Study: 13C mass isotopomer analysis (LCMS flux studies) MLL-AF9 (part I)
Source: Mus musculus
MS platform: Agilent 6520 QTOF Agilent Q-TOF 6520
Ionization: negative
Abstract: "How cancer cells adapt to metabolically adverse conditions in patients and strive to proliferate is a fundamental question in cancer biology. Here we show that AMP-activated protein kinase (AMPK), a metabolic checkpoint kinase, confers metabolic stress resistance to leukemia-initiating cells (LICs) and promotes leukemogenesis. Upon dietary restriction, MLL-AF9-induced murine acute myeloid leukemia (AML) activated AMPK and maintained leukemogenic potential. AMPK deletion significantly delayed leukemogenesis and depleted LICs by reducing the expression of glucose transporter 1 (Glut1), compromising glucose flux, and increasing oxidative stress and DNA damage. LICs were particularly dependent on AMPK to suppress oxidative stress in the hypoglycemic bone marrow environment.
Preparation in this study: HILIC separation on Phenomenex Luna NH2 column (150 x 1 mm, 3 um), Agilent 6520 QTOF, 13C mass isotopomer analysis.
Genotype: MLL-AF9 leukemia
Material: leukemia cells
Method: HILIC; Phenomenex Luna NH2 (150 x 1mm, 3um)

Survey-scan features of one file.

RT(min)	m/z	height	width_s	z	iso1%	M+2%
18.64	499.277	1.5e3	42	-	-	-
18.64	402.008	1.4e3	11	-	-	-
18.66	666.590	1.4e3	13	3	134	-
18.66	488.270	1.4e3	11	-	-	-
18.68	452.880	1.4e3	11	-	-	-
18.68	307.074	1.4e3	5	-	-	-
18.69	376.943	4.9e3	11	1	17	-
18.69	378.949	3.3e3	11	-	-	-
18.69	982.401	1.3e3	10	2	94	-
18.71	558.068	1.3e3	14	-	-	-
18.76	527.966	6.0e3	13	1	30	-
18.76	126.904	2.4e3	7	-	-	-
18.76	621.877	1.7e3	14	1	33	-
18.76	567.935	1.6e3	11	-	-	-
18.76	731.761	1.4e3	14	1	27	-
18.76	194.954	1.4e3	16	-	-	-
18.76	535.948	1.3e3	10	1	43	-
18.78	563.932	4.5e3	13	1	41	100
18.78	158.924	3.7e3	16	-	-	-
18.78	655.830	3.6e3	16	1	30	71
18.78	601.894	3.6e3	14	1	35	-
18.78	408.010	2.5e3	13	1	29	-
18.78	524.951	2.0e3	9	-	-	-
18.78	479.970	1.6e3	10	-	-	-
18.78	691.799	1.6e3	12	-	-	-
18.79	346.058	2.4e3	23	-	-	-
18.79	583.906	2.4e3	14	-	-	-
18.79	587.973	1.6e3	12	1	39	40
18.79	516.971	1.4e3	11	2	57	-
18.81	547.952	3.3e3	14	-	-	-
18.81	652.046	2.8e3	10	1	28	-
18.81	603.912	2.7e3	10	1	33	43
18.81	639.856	2.0e3	12	-	-	-
18.81	134.046	1.9e3	22	-	-	-
18.81	693.797	1.7e3	12	-	-	-
18.83	582.905	2.4e3	13	-	-	-
18.84	402.994	3.5e3	14	1	29	21
18.84	689.999	1.4e3	9	-	-	-
18.86	558.873	2.0e3	15	1	32	36
18.86	128.898	1.5e3	22	-	-	-
